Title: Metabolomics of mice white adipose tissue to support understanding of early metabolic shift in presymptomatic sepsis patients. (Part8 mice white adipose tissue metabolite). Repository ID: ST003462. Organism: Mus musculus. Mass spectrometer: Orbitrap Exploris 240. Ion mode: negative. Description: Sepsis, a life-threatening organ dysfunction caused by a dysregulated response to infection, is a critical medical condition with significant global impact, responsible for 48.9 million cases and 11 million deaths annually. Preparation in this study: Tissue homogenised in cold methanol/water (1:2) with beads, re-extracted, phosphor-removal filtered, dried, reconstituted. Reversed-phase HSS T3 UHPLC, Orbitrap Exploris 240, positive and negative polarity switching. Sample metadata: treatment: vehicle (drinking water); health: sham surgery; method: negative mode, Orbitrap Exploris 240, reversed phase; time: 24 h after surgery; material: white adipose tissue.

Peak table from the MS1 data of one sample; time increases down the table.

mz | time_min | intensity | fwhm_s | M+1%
202.929 | 8.25 | 3.0e4 | 4 | -
494.816 | 8.25 | 2.7e4 | 12 | -
443.831 | 8.26 | 1.1e5 | 81 | -
136.902 | 8.26 | 5.8e4 | 59 | -
439.888 | 8.26 | 5.7e4 | 59 | -
241.914 | 8.26 | 4.9e4 | 6 | -
523.774 | 8.26 | 4.9e4 | 46 | -
556.817 | 8.26 | 4.4e4 | 49 | -
216.870 | 8.26 | 3.7e4 | 11 | -
274.960 | 8.26 | 3.4e4 | 8 | -
236.879 | 8.26 | 3.1e4 | 6 | -
456.006 | 8.27 | 1.4e5 | 3 | -
226.966 | 8.27 | 8.6e4 | 82 | -
738.767 | 8.27 | 4.1e4 | 39 | -
744.783 | 8.27 | 3.6e4 | 8 | -
262.858 | 8.27 | 2.9e4 | 6 | -
456.861 | 8.29 | 1.4e5 | 63 | -
185.845 | 8.29 | 1.4e5 | 61 | -
462.878 | 8.29 | 1.1e5 | 87 | -
525.989 | 8.29 | 9.8e4 | 3 | -
233.861 | 8.29 | 9.4e4 | 59 | -
573.789 | 8.29 | 3.5e4 | 29 | -
594.838 | 8.29 | 3.2e4 | 26 | -
233.890 | 8.29 | 2.8e4 | 12 | -
582.881 | 8.29 | 2.8e4 | 9 | -
620.764 | 8.30 | 1.0e5 | 81 | -
411.881 | 8.30 | 7.1e4 | 17 | -
240.855 | 8.30 | 3.6e4 | 3 | -
159.008 | 8.30 | 3.4e4 | 14 | -
164.895 | 8.30 | 3.3e4 | 18 | -
283.137 | 8.30 | 3.0e4 | 4 | -
214.926 | 8.30 | 2.9e4 | 5 | -
221.954 | 8.30 | 2.8e4 | 7 | -
257.176 | 8.31 | 5.0e4 | 3 | -
515.823 | 8.31 | 3.3e4 | 15 | -
271.893 | 8.32 | 7.7e4 | 51 | -
226.900 | 8.32 | 7.4e4 | 57 | -
576.862 | 8.32 | 4.3e4 | 47 | -
143.932 | 8.32 | 4.1e4 | 59 | -
204.897 | 8.32 | 3.5e4 | 49 | -
507.876 | 8.32 | 3.5e4 | 44 | -
520.910 | 8.32 | 3.0e4 | 4 | -
407.879 | 8.32 | 2.9e4 | 7 | -
304.908 | 8.33 | 1.1e5 | 81 | -
676.797 | 8.33 | 7.2e4 | 80 | -
148.919 | 8.33 | 5.7e4 | 34 | -
207.976 | 8.33 | 5.3e4 | 49 | -
141.913 | 8.33 | 4.1e4 | 58 | -
100.953 | 8.33 | 3.9e4 | 26 | -
152.978 | 8.33 | 3.7e4 | 5 | -
75.009 | 8.33 | 3.4e4 | 4 | -
285.853 | 8.33 | 3.1e4 | 17 | -
292.869 | 8.34 | 5.1e4 | 9 | -
250.884 | 8.34 | 4.7e4 | 80 | -
802.561 | 8.34 | 4.4e4 | 32 | -
489.825 | 8.34 | 4.0e4 | 32 | -
778.710 | 8.34 | 3.9e4 | 5 | -
616.769 | 8.34 | 3.6e4 | 7 | -
344.864 | 8.34 | 3.1e4 | 16 | -
223.901 | 8.35 | 1.2e5 | 18 | -
173.909 | 8.35 | 9.7e4 | 61 | -
164.836 | 8.35 | 6.7e4 | 57 | -
514.894 | 8.35 | 4.9e4 | 59 | -
539.825 | 8.35 | 4.0e4 | 26 | -
105.017 | 8.35 | 4.0e4 | 14 | -
263.866 | 8.35 | 3.5e4 | 17 | -
450.842 | 8.35 | 3.4e4 | 10 | -
678.797 | 8.35 | 3.3e4 | 11 | -
602.765 | 8.35 | 3.3e4 | 33 | -
357.922 | 8.35 | 3.3e4 | 23 | -
673.742 | 8.35 | 3.2e4 | 19 | -
630.765 | 8.35 | 3.0e4 | 13 | -
219.951 | 8.36 | 7.3e4 | 5 | -
189.858 | 8.36 | 7.1e4 | 49 | -
393.894 | 8.36 | 5.2e4 | 74 | -
126.874 | 8.36 | 4.2e4 | 16 | -
222.901 | 8.36 | 4.2e4 | 19 | -
186.888 | 8.36 | 3.2e4 | 13 | -
218.869 | 8.36 | 3.1e4 | 4 | -
542.822 | 8.37 | 9.6e4 | 75 | -
325.833 | 8.37 | 6.6e4 | 51 | -
530.792 | 8.37 | 4.9e4 | 8 | -
136.984 | 8.37 | 4.1e4 | 49 | -
87.925 | 8.37 | 3.7e4 | 26 | -
119.033 | 8.37 | 3.6e4 | 11 | -
339.858 | 8.37 | 2.9e4 | 8 | -
155.897 | 8.38 | 5.8e4 | 61 | -
756.740 | 8.38 | 4.6e4 | 59 | -
251.938 | 8.38 | 3.5e4 | 60 | -
517.779 | 8.38 | 3.3e4 | 82 | -
124.891 | 8.38 | 3.0e4 | 13 | -
612.807 | 8.38 | 2.9e4 | 5 | -
180.906 | 8.39 | 7.9e4 | 38 | -
216.883 | 8.39 | 7.4e4 | 56 | -
151.884 | 8.39 | 7.4e4 | 61 | -
188.888 | 8.39 | 5.9e4 | 36 | -
398.887 | 8.39 | 3.5e4 | 60 | -
141.868 | 8.39 | 3.2e4 | 11 | -
162.893 | 8.41 | 7.6e4 | 51 | -
204.018 | 8.41 | 5.6e4 | 53 | -
104.929 | 8.41 | 3.8e4 | 22 | -
136.906 | 8.41 | 3.7e4 | 11 | -
687.755 | 8.41 | 3.3e4 | 4 | -
477.778 | 8.41 | 3.3e4 | 8 | -
305.870 | 8.41 | 3.0e4 | 13 | -
310.857 | 8.42 | 6.0e4 | 49 | -
437.222 | 8.42 | 5.1e4 | 3 | -
744.784 | 8.42 | 3.7e4 | 15 | -
519.778 | 8.42 | 3.4e4 | 24 | -
611.718 | 8.42 | 3.2e4 | 5 | -
203.074 | 8.42 | 3.1e4 | 15 | -
365.885 | 8.42 | 3.1e4 | 12 | -
178.911 | 8.43 | 7.1e4 | 55 | -
175.961 | 8.43 | 4.9e4 | 6 | -
248.922 | 8.43 | 3.9e4 | 41 | -
748.723 | 8.43 | 3.6e4 | 5 | -
314.848 | 8.43 | 3.4e4 | 26 | -
414.851 | 8.43 | 3.2e4 | 7 | -
193.997 | 8.43 | 2.8e4 | 4 | -
163.897 | 8.44 | 1.1e5 | 33 | -
328.904 | 8.44 | 9.1e4 | 74 | -
219.951 | 8.44 | 8.5e4 | 20 | -
216.864 | 8.44 | 8.4e4 | 43 | -
121.905 | 8.44 | 6.9e4 | 38 | -
171.886 | 8.44 | 4.6e4 | 40 | -
276.874 | 8.44 | 4.2e4 | 43 | -
83.931 | 8.44 | 4.1e4 | 11 | -
271.874 | 8.44 | 4.1e4 | 26 | -
106.944 | 8.44 | 4.0e4 | 54 | -
126.874 | 8.44 | 3.9e4 | 20 | -
330.899 | 8.44 | 3.8e4 | 9 | -
199.894 | 8.44 | 3.6e4 | 6 | -
209.918 | 8.44 | 3.4e4 | 3 | -
550.799 | 8.44 | 3.2e4 | 9 | -
132.923 | 8.44 | 3.2e4 | 5 | -
146.884 | 8.44 | 3.0e4 | 3 | -
420.841 | 8.45 | 1.1e5 | 62 | -
792.690 | 8.45 | 1.0e5 | 70 | 38
488.829 | 8.45 | 6.9e4 | 26 | -
593.796 | 8.45 | 5.9e4 | 51 | -
480.811 | 8.45 | 4.1e4 | 62 | -
679.705 | 8.45 | 3.2e4 | 7 | -
485.069 | 8.45 | 3.2e4 | 3 | -
264.889 | 8.45 | 2.8e4 | 14 | -
557.813 | 8.45 | 2.8e4 | 5 | -
239.903 | 8.46 | 9.6e4 | 83 | -
466.816 | 8.46 | 8.0e4 | 55 | -
511.828 | 8.46 | 4.9e4 | 51 | -
224.909 | 8.46 | 4.8e4 | 29 | -
149.004 | 8.46 | 3.8e4 | 15 | -
320.834 | 8.46 | 3.6e4 | 9 | -
790.697 | 8.46 | 3.5e4 | 14 | -
617.767 | 8.46 | 3.0e4 | 10 | -
187.097 | 8.46 | 2.7e4 | 18 | -
102.934 | 8.47 | 9.7e4 | 8 | -
494.790 | 8.47 | 9.1e4 | 76 | -
473.836 | 8.47 | 8.5e4 | 49 | -
299.234 | 8.47 | 7.5e4 | 3 | -
375.843 | 8.47 | 6.6e4 | 61 | -
484.834 | 8.47 | 4.6e4 | 69 | -
394.817 | 8.47 | 3.8e4 | 69 | -
346.864 | 8.47 | 3.6e4 | 9 | -
608.735 | 8.47 | 3.3e4 | 8 | -
284.878 | 8.47 | 3.1e4 | 7 | -
328.827 | 8.48 | 1.3e5 | 80 | -
271.929 | 8.48 | 7.5e4 | 56 | -
297.827 | 8.48 | 7.5e4 | 70 | -
175.910 | 8.48 | 6.5e4 | 40 | -
589.762 | 8.48 | 6.2e4 | 77 | -
446.906 | 8.48 | 6.0e4 | 48 | -
93.909 | 8.48 | 5.7e4 | 55 | -
294.880 | 8.48 | 4.3e4 | 61 | -
242.852 | 8.48 | 3.2e4 | 9 | -
488.779 | 8.48 | 2.8e4 | 24 | -
355.849 | 8.49 | 3.7e4 | 24 | -
171.879 | 8.49 | 3.7e4 | 58 | -
340.854 | 8.50 | 1.1e5 | 76 | -
387.287 | 8.50 | 6.8e4 | 3 | -
191.860 | 8.50 | 6.2e4 | 45 | -
197.902 | 8.50 | 5.2e4 | 18 | -
237.931 | 8.50 | 4.3e4 | 62 | -
221.842 | 8.50 | 3.3e4 | 30 | -
204.897 | 8.50 | 3.1e4 | 5 | -
136.906 | 8.50 | 2.8e4 | 9 | -
150.877 | 8.52 | 1.4e5 | 56 | -
176.910 | 8.52 | 1.3e5 | 59 | -
186.904 | 8.52 | 1.2e5 | 46 | -
517.968 | 8.52 | 9.8e4 | 3 | -
131.951 | 8.52 | 7.6e4 | 64 | -
212.911 | 8.52 | 7.3e4 | 17 | -
205.883 | 8.52 | 6.7e4 | 24 | -
187.889 | 8.52 | 5.7e4 | 51 | -
269.877 | 8.52 | 5.7e4 | 26 | -
283.856 | 8.52 | 5.3e4 | 20 | -
237.873 | 8.52 | 5.1e4 | 60 | -
256.867 | 8.52 | 4.9e4 | 36 | -
241.914 | 8.52 | 4.8e4 | 6 | -
547.054 | 8.52 | 4.3e4 | 3 | -
295.882 | 8.52 | 4.3e4 | 55 | -
402.867 | 8.52 | 3.8e4 | 24 | -
